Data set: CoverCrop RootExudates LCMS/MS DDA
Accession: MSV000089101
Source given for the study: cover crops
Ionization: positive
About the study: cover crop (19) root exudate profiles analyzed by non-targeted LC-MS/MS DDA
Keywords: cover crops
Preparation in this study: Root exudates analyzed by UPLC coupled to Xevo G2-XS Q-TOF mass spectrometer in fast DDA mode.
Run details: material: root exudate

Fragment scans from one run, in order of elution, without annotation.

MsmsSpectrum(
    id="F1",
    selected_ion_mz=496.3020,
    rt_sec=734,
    ms2=[(89.058, 39), (99.077, 51), (120.087, 51), (125.098, 65), (133.089, 100), (133.109, 39), (161.020, 39), (171.011, 96), (230.073, 47), (239.127, 65), (273.134, 47), (329.126, 45), (358.306, 43), (361.101, 49), (398.949, 57), (415.317, 49), (455.317, 43), (456.339, 75)]
)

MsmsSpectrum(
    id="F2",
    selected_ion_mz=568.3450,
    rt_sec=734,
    ms2=[(107.972, 48), (108.085, 79), (115.077, 100), (117.099, 98), (133.095, 83), (138.135, 56), (161.020, 75), (189.029, 58), (195.157, 85), (224.096, 94), (355.017, 94), (367.280, 46), (441.328, 79), (463.670, 71), (471.353, 69), (517.332, 58), (528.433, 50), (550.316, 48)]
)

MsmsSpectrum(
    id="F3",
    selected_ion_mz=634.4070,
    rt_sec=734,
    ms2=[(131.073, 66), (204.149, 90), (227.125, 80), (292.220, 59), (330.994, 100), (340.041, 51), (343.842, 51), (366.208, 54), (384.830, 49), (403.202, 63), (491.060, 51), (545.319, 59), (546.369, 98), (578.441, 61), (578.806, 59), (594.287, 51), (616.073, 71), (618.018, 51)]
)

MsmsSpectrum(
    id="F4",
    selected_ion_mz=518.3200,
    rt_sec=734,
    ms2=[(124.079, 100), (166.968, 48), (195.100, 37), (233.048, 42), (277.115, 38), (349.196, 37), (351.167, 73), (363.952, 46), (381.261, 100), (393.377, 54), (398.200, 87), (416.208, 67), (418.270, 52), (429.267, 37), (446.265, 44), (457.135, 48), (474.310, 37), (484.379, 75)]
)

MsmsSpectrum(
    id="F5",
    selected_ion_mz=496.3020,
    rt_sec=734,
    ms2=[(111.052, 30), (133.086, 100), (158.961, 31), (177.117, 35), (178.921, 31), (202.059, 66), (245.152, 30), (264.150, 63), (316.159, 39), (353.322, 30), (359.981, 85), (371.215, 35), (391.077, 35), (395.927, 44), (399.202, 32), (442.375, 32), (460.378, 32), (481.366, 54)]
)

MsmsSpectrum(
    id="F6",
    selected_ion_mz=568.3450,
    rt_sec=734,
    ms2=[(69.069, 48), (117.090, 63), (144.934, 56), (166.125, 39), (175.134, 44), (237.963, 100), (249.164, 44), (250.171, 35), (285.079, 34), (362.846, 40), (365.228, 35), (417.684, 44), (433.059, 37), (433.356, 35), (444.799, 39), (493.381, 39), (508.333, 47), (526.195, 42)]
)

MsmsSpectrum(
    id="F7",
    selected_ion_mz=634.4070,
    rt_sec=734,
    ms2=[(115.079, 46), (117.097, 64), (123.004, 28), (133.985, 29), (135.113, 29), (300.150, 26), (329.351, 58), (396.978, 43), (399.365, 33), (424.806, 33), (464.814, 45), (465.200, 36), (500.186, 43), (552.976, 35), (577.369, 43), (594.303, 30), (611.979, 42), (617.368, 100)]
)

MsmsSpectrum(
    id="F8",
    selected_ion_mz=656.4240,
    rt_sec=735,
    ms2=[(241.153, 100), (654.717, 73)]
)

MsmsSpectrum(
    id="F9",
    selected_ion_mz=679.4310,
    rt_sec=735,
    ms2=[(117.094, 40), (268.074, 42), (283.231, 30), (404.495, 32), (405.218, 32), (413.237, 56), (491.327, 49), (505.353, 100), (565.510, 58), (598.958, 34), (649.341, 42)]
)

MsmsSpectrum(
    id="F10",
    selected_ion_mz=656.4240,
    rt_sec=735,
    ms2=[(314.188, 85), (581.191, 84), (583.899, 100)]
)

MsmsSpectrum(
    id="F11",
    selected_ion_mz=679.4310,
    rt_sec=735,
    ms2=[(117.050, 1), (149.094, 1), (161.972, 1), (164.111, 1), (218.050, 1), (226.967, 1), (277.214, 1), (287.912, 1), (340.262, 1), (373.199, 1), (423.222, 1), (491.334, 1), (500.482, 1), (521.441, 1), (559.462, 1), (617.861, 1), (622.397, 2), (679.441, 100)]
)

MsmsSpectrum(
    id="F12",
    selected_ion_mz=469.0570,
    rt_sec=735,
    ms2=[(89.058, 37), (111.083, 33), (132.986, 35), (155.091, 35), (157.066, 39), (164.915, 37), (176.077, 50), (200.857, 35), (221.077, 57), (242.955, 39), (247.174, 100), (271.135, 35), (299.071, 35), (406.272, 35), (410.347, 52), (429.245, 43), (429.277, 74), (429.352, 37)]
)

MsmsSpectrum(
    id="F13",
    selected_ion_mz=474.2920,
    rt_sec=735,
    ms2=[(78.980, 46), (157.123, 83), (167.144, 37), (215.170, 83), (215.858, 37), (255.211, 60), (286.914, 100), (289.077, 42), (299.177, 42), (306.125, 94), (342.658, 65), (345.384, 44), (381.324, 58), (430.331, 54), (433.245, 50), (434.292, 85), (454.759, 42), (465.788, 50)]
)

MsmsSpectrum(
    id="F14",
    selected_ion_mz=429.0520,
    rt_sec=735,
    ms2=[(107.964, 53), (133.062, 76), (147.064, 100), (159.069, 100), (163.146, 68), (175.146, 53), (191.177, 71), (221.082, 53), (249.037, 79), (267.092, 53), (283.106, 97), (283.168, 85), (287.081, 59), (301.160, 79), (303.082, 71), (388.205, 56), (388.267, 85), (389.304, 82)]
)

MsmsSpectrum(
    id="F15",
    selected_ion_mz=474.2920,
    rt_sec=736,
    ms2=[(131.045, 59), (134.087, 51), (168.041, 61), (175.120, 100), (175.150, 56), (247.173, 59), (250.112, 51), (251.169, 49), (270.177, 59), (282.183, 56), (305.066, 78), (335.208, 61), (337.861, 51), (362.184, 54), (379.454, 61), (433.325, 98), (446.416, 59), (447.263, 51)]
)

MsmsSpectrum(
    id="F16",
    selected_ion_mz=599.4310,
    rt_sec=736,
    ms2=[(89.065, 100), (116.081, 49), (151.114, 55), (177.105, 47), (229.092, 65), (231.102, 51), (233.167, 59), (241.201, 39), (296.130, 65), (335.747, 47), (344.007, 45), (380.220, 49), (395.341, 55), (398.107, 39), (517.176, 53), (551.372, 45), (588.112, 49), (592.725, 45)]
)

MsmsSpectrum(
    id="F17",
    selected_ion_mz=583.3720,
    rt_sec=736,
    ms2=[(59.052, 28), (117.090, 29), (133.084, 29), (147.041, 37), (175.076, 45), (206.096, 100), (212.255, 74), (226.958, 34), (411.884, 33), (425.376, 28), (448.351, 40), (507.523, 35), (518.607, 41), (519.388, 34), (534.163, 44)]
)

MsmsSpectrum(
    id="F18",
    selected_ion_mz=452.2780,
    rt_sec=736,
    ms2=[(89.065, 82), (133.085, 51), (147.119, 31), (167.147, 29), (191.028, 31), (213.147, 69), (217.026, 31), (310.908, 35), (323.164, 37), (367.255, 46), (367.271, 31), (371.308, 54), (392.371, 35), (395.239, 38), (395.299, 31), (411.264, 100), (435.197, 31), (435.311, 31)]
)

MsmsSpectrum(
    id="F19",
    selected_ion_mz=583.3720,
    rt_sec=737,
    ms2=[(89.064, 81), (119.089, 55), (133.088, 86), (177.120, 62), (229.108, 64), (251.063, 69), (311.215, 100), (457.159, 57), (494.206, 98), (507.464, 64), (531.076, 71), (531.392, 57), (542.427, 60), (548.618, 64), (555.330, 90), (565.508, 57), (572.352, 69), (581.330, 83)]
)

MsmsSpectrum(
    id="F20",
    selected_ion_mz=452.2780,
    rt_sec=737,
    ms2=[(93.067, 28), (170.091, 36), (191.058, 44), (195.089, 23), (203.068, 23), (231.094, 73), (232.981, 23), (239.156, 49), (300.031, 70), (311.198, 23), (362.347, 42), (371.164, 67), (381.118, 32), (389.184, 27), (393.217, 27), (406.499, 24), (411.273, 100), (417.308, 26)]
)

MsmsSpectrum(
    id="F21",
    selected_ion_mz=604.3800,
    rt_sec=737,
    ms2=[(117.096, 60), (221.146, 48), (239.170, 45), (254.054, 32), (289.156, 40), (306.841, 39), (362.301, 40), (376.944, 40), (434.692, 34), (437.192, 65), (440.982, 44), (452.809, 37), (459.106, 100), (474.958, 32), (499.289, 65), (508.309, 48), (525.365, 37), (569.359, 42)]
)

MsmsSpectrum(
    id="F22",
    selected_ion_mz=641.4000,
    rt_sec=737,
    ms2=[(69.071, 5), (117.092, 7), (175.136, 5), (245.133, 5), (267.164, 6), (298.965, 6), (321.213, 8), (326.184, 5), (392.345, 11), (426.270, 7), (516.354, 17), (577.362, 6), (591.243, 7), (596.410, 6), (612.389, 6), (613.436, 7), (641.399, 100)]
)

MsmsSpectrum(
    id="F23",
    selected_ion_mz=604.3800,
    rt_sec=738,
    ms2=[(59.050, 42), (108.059, 36), (198.163, 36), (220.051, 94), (222.949, 54), (264.858, 100), (278.135, 54), (283.210, 56), (342.215, 38), (391.249, 36), (393.484, 50), (437.224, 86), (485.422, 48), (545.299, 50), (587.547, 38), (587.637, 54)]
)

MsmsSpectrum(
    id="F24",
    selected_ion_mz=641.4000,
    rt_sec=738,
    ms2=[(80.951, 43), (115.078, 54), (133.091, 54), (164.119, 50), (202.982, 57), (289.828, 72), (302.199, 50), (372.243, 57), (373.296, 46), (399.223, 59), (405.286, 87), (445.243, 52), (488.250, 46), (492.311, 48), (495.904, 54), (573.453, 100), (612.401, 78), (623.341, 48)]
)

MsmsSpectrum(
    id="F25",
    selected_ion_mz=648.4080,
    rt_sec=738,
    ms2=[(140.073, 31), (196.122, 65), (210.186, 35), (318.901, 35), (374.964, 32), (472.081, 48), (491.302, 34), (550.900, 34), (561.352, 32), (564.948, 31), (565.149, 32), (567.376, 63), (605.054, 38), (612.412, 35), (612.917, 100), (614.869, 35), (619.939, 32), (630.385, 49)]
)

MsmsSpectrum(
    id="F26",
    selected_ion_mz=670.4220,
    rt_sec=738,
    ms2=[(89.058, 4), (262.073, 4), (285.186, 4), (295.215, 4), (315.240, 4), (365.027, 8), (380.756, 4), (390.853, 5), (437.414, 4), (485.249, 4), (498.395, 5), (552.498, 4), (591.498, 8), (630.837, 4), (634.797, 4), (642.928, 5), (651.018, 4), (670.430, 100)]
)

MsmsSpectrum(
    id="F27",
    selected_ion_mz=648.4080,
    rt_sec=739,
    ms2=[(175.135, 41), (234.878, 30), (246.064, 33), (292.959, 48), (309.284, 35), (369.323, 100), (507.453, 33), (561.369, 73), (563.244, 79), (568.654, 38), (612.205, 32), (612.396, 44), (612.416, 76), (612.903, 52), (619.412, 70), (620.414, 30), (622.304, 44), (626.910, 33)]
)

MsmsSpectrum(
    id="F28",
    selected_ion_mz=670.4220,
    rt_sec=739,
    ms2=[(72.095, 78), (90.069, 54), (117.094, 52), (136.924, 58), (143.106, 50), (145.131, 100), (191.135, 66), (220.185, 68), (239.097, 58), (257.248, 44), (311.297, 78), (315.063, 40), (343.225, 52), (385.114, 48), (451.904, 42), (572.661, 42), (634.400, 40), (653.527, 70)]
)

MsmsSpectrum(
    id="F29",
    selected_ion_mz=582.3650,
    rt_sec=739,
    ms2=[(180.896, 58), (213.093, 67), (222.874, 67), (248.194, 53), (262.066, 75), (301.154, 83), (320.249, 56), (341.197, 64), (344.080, 58), (357.158, 64), (359.188, 78), (365.235, 53), (452.461, 50), (453.257, 78), (464.398, 100), (504.281, 58), (561.862, 64), (562.484, 92)]
)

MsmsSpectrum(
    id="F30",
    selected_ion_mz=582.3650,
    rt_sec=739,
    ms2=[(209.156, 33), (275.178, 75), (296.160, 32), (324.974, 30), (350.172, 49), (396.156, 32), (396.830, 44), (409.001, 40), (412.938, 32), (445.219, 38), (448.205, 56), (455.178, 32), (470.241, 56), (495.391, 35), (520.331, 86), (537.347, 38), (537.382, 33), (554.329, 100)]
)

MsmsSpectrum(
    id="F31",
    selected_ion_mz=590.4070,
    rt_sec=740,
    ms2=[(115.075, 40), (117.087, 88), (117.094, 100), (175.135, 26), (276.217, 34), (291.217, 26), (318.162, 44), (325.187, 79), (383.010, 26), (413.963, 37), (444.354, 27), (461.331, 33), (483.344, 32), (491.377, 28), (543.381, 33), (545.406, 30), (550.222, 27), (567.701, 25)]
)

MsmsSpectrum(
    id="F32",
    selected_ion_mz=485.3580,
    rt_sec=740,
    ms2=[(95.087, 27), (123.123, 37), (149.020, 24), (189.002, 33), (193.129, 36), (255.242, 26), (301.163, 24), (344.243, 33), (359.194, 26), (398.131, 25), (412.184, 26), (435.250, 25), (437.760, 39), (439.292, 100), (440.303, 67), (444.291, 33), (445.311, 42), (469.225, 27)]
)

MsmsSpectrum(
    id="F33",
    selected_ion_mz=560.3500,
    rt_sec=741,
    ms2=[(96.925, 52), (206.101, 38), (223.880, 38), (243.940, 45), (264.121, 39), (301.091, 100), (326.161, 91), (377.242, 70), (413.261, 46), (448.239, 54), (455.162, 38), (455.361, 55), (516.376, 50), (535.365, 86), (539.337, 39), (543.371, 39), (547.433, 48), (549.960, 38)]
)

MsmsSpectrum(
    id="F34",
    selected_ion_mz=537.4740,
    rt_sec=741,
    ms2=[(81.068, 37), (81.073, 38), (95.094, 55), (125.022, 43), (257.162, 38), (276.088, 37), (295.136, 68), (318.161, 46), (329.824, 40), (390.061, 95), (420.824, 55), (449.377, 100), (467.337, 40), (476.381, 38), (493.272, 65), (497.237, 37), (497.323, 58), (498.308, 46)]
)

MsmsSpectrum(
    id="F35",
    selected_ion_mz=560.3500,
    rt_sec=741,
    ms2=[(101.058, 44), (169.047, 35), (175.146, 42), (209.157, 56), (233.064, 42), (268.172, 51), (301.154, 42), (319.202, 37), (321.237, 100), (374.123, 42), (449.255, 95), (449.267, 42), (465.097, 44), (479.948, 35), (519.376, 47), (519.390, 42), (520.715, 53), (543.449, 42)]
)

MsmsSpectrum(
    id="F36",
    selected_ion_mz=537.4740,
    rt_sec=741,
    ms2=[(95.091, 29), (117.092, 24), (135.087, 24), (137.140, 23), (161.041, 26), (175.159, 44), (208.219, 65), (296.229, 26), (299.316, 30), (312.204, 38), (340.322, 44), (357.155, 35), (421.304, 29), (477.395, 40), (496.282, 49), (508.680, 57), (529.815, 47), (537.475, 100)]
)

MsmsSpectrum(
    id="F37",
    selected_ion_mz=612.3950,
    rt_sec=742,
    ms2=[(612.412, 100)]
)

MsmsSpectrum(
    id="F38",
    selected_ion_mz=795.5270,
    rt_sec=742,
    ms2=[(104.105, 75), (173.101, 78), (217.051, 52), (328.171, 65), (381.096, 60), (385.243, 100), (419.323, 52), (454.324, 82), (458.804, 92), (527.774, 50), (566.930, 60), (571.850, 60), (582.343, 78), (630.206, 55), (641.341, 75), (733.973, 75), (749.001, 52), (778.552, 57)]
)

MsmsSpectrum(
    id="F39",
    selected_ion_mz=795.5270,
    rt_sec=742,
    ms2=[(59.051, 59), (295.109, 46), (445.746, 46), (453.360, 51), (499.790, 46), (515.311, 77), (524.745, 100), (548.408, 46), (613.398, 51), (721.394, 90), (751.475, 56), (764.290, 54), (767.487, 72), (768.473, 56), (781.108, 64), (786.547, 69)]
)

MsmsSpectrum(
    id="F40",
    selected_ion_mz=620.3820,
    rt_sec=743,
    ms2=[(59.049, 20), (64.980, 31), (117.089, 39), (166.130, 18), (175.131, 38), (224.125, 18), (233.073, 25), (317.133, 18), (390.897, 19), (401.286, 18), (419.223, 23), (463.181, 22), (481.260, 100), (492.455, 32), (519.907, 30), (520.966, 28), (579.861, 32), (602.246, 23)]
)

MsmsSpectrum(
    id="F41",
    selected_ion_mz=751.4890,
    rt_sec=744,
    ms2=[(153.097, 1), (178.124, 1), (218.083, 2), (291.164, 1), (341.217, 1), (459.414, 1), (512.301, 1), (513.214, 1), (523.967, 1), (534.997, 1), (545.729, 1), (550.911, 1), (579.683, 1), (593.348, 2), (694.460, 2), (707.508, 1), (711.290, 2), (751.499, 100)]
)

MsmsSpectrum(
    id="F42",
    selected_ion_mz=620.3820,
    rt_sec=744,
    ms2=[(59.051, 100), (115.081, 30), (177.159, 13), (189.048, 12), (202.042, 17), (217.045, 13), (233.176, 12), (279.168, 14), (350.672, 16), (392.083, 14), (401.974, 14), (419.135, 31), (440.815, 23), (467.177, 16), (481.261, 19), (526.397, 13), (548.378, 14), (579.350, 17)]
)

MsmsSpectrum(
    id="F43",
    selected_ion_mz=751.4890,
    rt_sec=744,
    ms2=[(104.109, 3), (193.121, 5), (259.095, 4), (307.023, 9), (351.219, 4), (371.257, 4), (389.266, 4), (467.371, 4), (474.258, 6), (533.395, 4), (565.673, 4), (595.320, 4), (636.379, 4), (639.338, 5), (692.961, 4), (708.495, 6), (745.380, 6), (751.479, 100)]
)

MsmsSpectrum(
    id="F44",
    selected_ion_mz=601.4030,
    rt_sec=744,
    ms2=[(59.050, 69), (117.090, 100), (117.099, 29), (118.101, 19), (175.128, 18), (175.137, 38), (233.173, 24), (266.168, 45), (313.193, 16), (313.207, 23), (371.236, 27), (389.253, 32), (390.256, 25), (401.214, 18), (447.310, 19), (505.336, 29), (545.378, 18), (546.371, 19)]
)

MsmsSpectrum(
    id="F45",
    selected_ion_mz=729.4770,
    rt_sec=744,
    ms2=[(117.084, 2), (139.920, 2), (177.116, 1), (210.122, 2), (313.283, 2), (349.939, 1), (483.369, 1), (519.889, 2), (552.951, 2), (564.376, 2), (604.932, 2), (625.865, 2), (645.147, 2), (673.507, 2), (683.405, 2), (693.476, 2), (700.243, 1), (729.481, 100)]
)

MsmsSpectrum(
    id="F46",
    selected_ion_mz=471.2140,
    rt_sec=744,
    ms2=[(127.112, 27), (137.135, 27), (142.938, 53), (214.996, 33), (239.036, 62), (257.197, 30), (284.139, 32), (351.296, 35), (353.118, 26), (383.058, 32), (412.283, 43), (427.432, 43), (429.337, 42), (430.280, 28), (430.366, 63), (431.232, 38), (431.259, 100), (453.302, 30)]
)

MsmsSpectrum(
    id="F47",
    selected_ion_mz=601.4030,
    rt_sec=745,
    ms2=[(81.031, 19), (97.067, 10), (115.075, 13), (117.092, 100), (118.099, 15), (159.138, 12), (175.140, 27), (186.127, 28), (233.177, 44), (244.164, 13), (266.172, 22), (266.185, 32), (273.170, 20), (301.289, 11), (429.270, 14), (447.290, 18), (503.329, 10), (546.399, 11)]
)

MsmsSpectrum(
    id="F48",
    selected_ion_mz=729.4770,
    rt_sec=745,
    ms2=[(96.927, 35), (117.091, 39), (195.001, 100), (195.012, 49), (292.218, 37), (314.149, 89), (345.251, 56), (348.205, 37), (576.424, 39), (592.943, 41), (603.945, 48), (629.118, 76), (632.387, 37), (663.510, 44), (683.346, 44), (712.952, 39), (718.646, 52), (726.276, 39)]
)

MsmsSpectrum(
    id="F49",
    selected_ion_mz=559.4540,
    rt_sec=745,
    ms2=[(250.177, 100), (251.181, 17)]
)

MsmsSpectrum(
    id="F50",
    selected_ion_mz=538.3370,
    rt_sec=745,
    ms2=[(71.090, 42), (83.089, 54), (117.052, 39), (130.048, 36), (206.081, 36), (245.124, 37), (247.092, 34), (251.160, 64), (253.009, 37), (259.093, 45), (312.304, 36), (405.652, 37), (419.259, 66), (475.264, 37), (497.236, 76), (497.291, 100), (498.259, 37), (517.842, 45)]
)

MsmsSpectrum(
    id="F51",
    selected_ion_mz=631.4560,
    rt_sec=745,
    ms2=[(89.075, 98), (115.077, 46), (157.105, 46), (217.045, 60), (239.030, 52), (278.105, 37), (280.186, 58), (370.108, 42), (371.238, 37), (392.958, 48), (426.911, 100), (427.281, 69), (431.995, 38), (461.730, 62), (473.122, 63), (590.410, 38), (613.462, 42), (613.620, 63)]
)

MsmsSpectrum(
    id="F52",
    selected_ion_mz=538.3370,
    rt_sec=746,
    ms2=[(110.103, 47), (158.133, 100), (193.037, 95), (195.135, 47), (267.017, 51), (301.081, 39), (338.077, 39), (376.127, 54), (413.335, 58), (420.426, 42), (442.256, 37), (459.308, 44), (471.235, 88), (475.532, 70), (484.537, 89), (493.533, 68), (498.512, 53), (499.281, 49)]
)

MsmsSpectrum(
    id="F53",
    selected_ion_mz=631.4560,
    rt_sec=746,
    ms2=[(133.086, 48), (189.088, 35), (205.146, 37), (229.136, 39), (262.127, 37), (303.941, 41), (367.173, 50), (370.112, 44), (427.423, 50), (430.096, 100), (460.287, 63), (497.123, 44), (564.250, 37), (569.335, 61), (585.496, 59), (590.955, 69), (593.431, 89)]
)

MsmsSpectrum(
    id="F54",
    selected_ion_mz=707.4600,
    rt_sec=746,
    ms2=[(59.053, 40), (175.127, 24), (198.153, 23), (210.151, 23), (267.203, 26), (307.172, 20), (388.854, 41), (425.137, 22), (430.370, 38), (527.144, 100), (543.169, 26), (650.519, 24), (653.553, 25), (662.429, 22), (664.481, 21), (690.073, 23)]
)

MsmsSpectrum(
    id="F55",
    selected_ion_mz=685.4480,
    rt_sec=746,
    ms2=[(87.046, 61), (175.134, 37), (176.136, 37), (233.174, 46), (239.135, 37), (301.244, 41), (395.166, 46), (441.310, 39), (457.172, 76), (490.212, 44), (561.972, 67), (569.206, 56), (636.127, 57), (636.458, 100), (644.396, 44), (644.455, 57), (669.435, 85), (671.892, 50)]
)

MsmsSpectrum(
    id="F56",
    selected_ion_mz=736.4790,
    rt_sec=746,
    ms2=[(59.046, 31), (112.900, 66), (241.107, 52), (319.214, 74), (336.960, 34), (344.867, 52), (390.897, 36), (405.416, 53), (410.847, 60), (443.240, 33), (508.987, 38), (587.940, 100), (612.919, 53), (618.473, 48), (632.876, 50), (645.382, 34), (707.966, 40), (712.363, 43)]
)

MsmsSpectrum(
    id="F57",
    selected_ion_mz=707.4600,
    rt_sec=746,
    ms2=[(117.093, 39), (176.118, 83), (286.138, 43), (413.934, 47), (513.081, 37), (609.447, 50), (634.917, 43), (639.409, 37), (649.264, 36), (658.480, 37), (663.559, 66), (695.730, 100)]
)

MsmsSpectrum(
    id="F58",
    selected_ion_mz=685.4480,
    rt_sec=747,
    ms2=[(87.040, 1), (193.116, 1), (215.147, 2), (317.248, 2), (351.117, 1), (427.196, 1), (459.070, 1), (561.365, 2), (571.140, 1), (571.599, 1), (589.635, 1), (596.400, 2), (613.384, 1), (626.396, 1), (631.473, 1), (645.209, 1), (668.466, 1), (685.456, 100)]
)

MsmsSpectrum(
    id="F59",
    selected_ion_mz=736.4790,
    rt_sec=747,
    ms2=[(133.085, 1), (248.126, 1), (255.108, 1), (459.231, 2), (459.308, 2), (487.350, 1), (490.917, 1), (516.935, 1), (541.446, 1), (562.576, 1), (594.881, 2), (600.848, 1), (633.351, 1), (669.659, 2), (689.682, 1), (694.381, 2), (709.417, 3), (736.489, 100)]
)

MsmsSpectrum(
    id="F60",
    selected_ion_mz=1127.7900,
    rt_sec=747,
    ms2=[(317.194, 100), (828.277, 55), (832.071, 58), (846.778, 61), (854.767, 55), (860.403, 55), (1000.383, 58), (1024.584, 79)]
)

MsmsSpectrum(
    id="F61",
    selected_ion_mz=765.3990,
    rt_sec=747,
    ms2=[(171.155, 5), (357.052, 3), (503.256, 2), (528.875, 3), (547.328, 1), (555.371, 2), (583.383, 2), (591.322, 4), (598.360, 1), (623.898, 1), (625.521, 2), (642.961, 2), (679.074, 1), (686.533, 1), (737.503, 3), (743.469, 2), (747.531, 2), (765.404, 100)]
)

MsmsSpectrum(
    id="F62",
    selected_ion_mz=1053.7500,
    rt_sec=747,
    ms2=[(116.891, 13), (246.799, 10), (287.117, 9), (349.253, 15), (413.332, 12), (556.665, 9), (598.932, 9), (648.896, 10), (684.309, 21), (749.504, 12), (802.814, 8), (889.843, 9), (890.528, 51), (941.789, 9), (1009.573, 34), (1053.764, 100)]
)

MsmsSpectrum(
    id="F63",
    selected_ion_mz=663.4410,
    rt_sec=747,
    ms2=[(59.053, 47), (175.134, 63), (195.025, 53), (303.089, 63), (341.146, 51), (353.224, 51), (470.391, 70), (481.383, 56), (496.652, 49), (546.976, 49), (552.362, 58), (565.373, 63), (607.390, 100), (613.375, 81), (619.312, 60), (623.394, 63), (645.161, 70), (646.393, 74)]
)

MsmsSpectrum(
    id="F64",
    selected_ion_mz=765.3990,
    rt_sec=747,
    ms2=[(95.087, 1), (148.952, 2), (162.030, 2), (368.900, 2), (486.541, 1), (521.108, 1), (546.911, 2), (587.265, 2), (598.343, 2), (598.412, 1), (612.408, 3), (619.378, 2), (690.368, 2), (707.488, 2), (735.974, 2), (736.498, 3), (751.777, 3), (765.402, 100)]
)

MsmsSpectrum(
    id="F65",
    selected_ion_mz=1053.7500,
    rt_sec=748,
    ms2=[(325.901, 10), (460.270, 14), (467.839, 8), (546.761, 11), (556.104, 6), (557.889, 10), (602.674, 6), (718.038, 7), (819.980, 8), (851.882, 10), (923.912, 7), (939.493, 12), (972.941, 12), (1012.814, 8), (1012.942, 7), (1053.759, 100)]
)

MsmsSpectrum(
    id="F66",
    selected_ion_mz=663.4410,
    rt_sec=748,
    ms2=[(60.054, 10), (117.057, 6), (117.080, 6), (175.129, 6), (192.925, 5), (315.199, 6), (345.103, 7), (347.166, 5), (400.939, 5), (412.091, 7), (462.285, 7), (476.336, 5), (489.812, 10), (551.341, 5), (552.337, 11), (588.908, 7), (621.383, 8), (663.432, 100)]
)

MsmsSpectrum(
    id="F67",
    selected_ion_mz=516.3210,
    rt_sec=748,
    ms2=[(217.086, 36), (231.130, 50), (243.099, 46), (303.234, 33), (315.258, 42), (349.210, 32), (392.699, 32), (412.877, 25), (416.268, 25), (471.219, 25), (475.280, 29), (475.309, 26), (475.449, 32), (477.270, 100), (481.399, 25), (481.440, 25), (495.329, 33), (506.523, 29)]
)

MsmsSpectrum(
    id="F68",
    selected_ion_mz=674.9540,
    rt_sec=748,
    ms2=[(117.089, 38), (186.124, 53), (237.070, 45), (279.090, 38), (330.209, 53), (416.219, 51), (426.234, 77), (429.278, 49), (451.794, 45), (544.997, 45), (574.864, 43), (591.308, 72), (592.959, 100), (621.421, 43), (633.890, 51), (633.992, 40), (659.473, 45), (662.628, 60)]
)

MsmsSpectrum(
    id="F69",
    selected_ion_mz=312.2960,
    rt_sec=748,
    ms2=[(98.983, 6), (249.157, 6), (256.265, 100), (257.267, 8), (295.215, 5)]
)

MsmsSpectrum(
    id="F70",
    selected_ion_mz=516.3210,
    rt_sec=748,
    ms2=[(145.080, 67), (150.094, 67), (169.019, 67), (206.097, 100), (217.161, 81), (261.210, 58), (271.193, 69), (380.275, 72), (381.116, 100), (381.937, 67), (385.098, 67), (435.254, 67), (449.296, 69), (460.224, 67), (460.258, 83), (460.936, 92), (475.222, 92), (489.279, 61)]
)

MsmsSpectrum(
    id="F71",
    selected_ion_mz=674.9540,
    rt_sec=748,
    ms2=[(95.082, 45), (131.070, 33), (133.084, 45), (206.135, 40), (217.078, 67), (259.127, 35), (261.140, 40), (268.153, 33), (272.800, 37), (353.183, 38), (396.268, 55), (527.294, 38), (545.364, 38), (606.398, 35), (608.490, 55), (633.838, 100), (656.689, 65), (661.466, 50)]
)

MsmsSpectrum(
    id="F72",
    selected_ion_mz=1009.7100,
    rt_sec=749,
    ms2=[(564.393, 2), (629.596, 2), (764.386, 2), (769.480, 5), (895.525, 2), (927.781, 2), (947.532, 2), (960.273, 2), (982.605, 2), (1009.696, 100)]
)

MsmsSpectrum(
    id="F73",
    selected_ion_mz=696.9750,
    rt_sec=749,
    ms2=[(103.074, 21), (117.089, 25), (251.159, 22), (256.072, 24), (302.145, 22), (311.284, 64), (311.295, 100), (312.315, 35), (329.182, 25), (368.042, 61), (436.184, 31), (469.370, 24), (517.343, 28), (563.472, 30), (570.322, 36), (579.682, 50), (599.332, 25), (600.470, 26)]
)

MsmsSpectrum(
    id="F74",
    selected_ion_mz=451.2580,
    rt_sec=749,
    ms2=[(109.025, 17), (133.091, 38), (135.121, 16), (218.130, 21), (224.086, 23), (262.231, 24), (295.097, 21), (298.216, 17), (306.926, 15), (325.118, 24), (395.198, 17), (395.218, 100), (395.234, 34), (396.153, 23), (396.226, 27), (409.224, 22), (410.258, 25), (411.268, 23)]
)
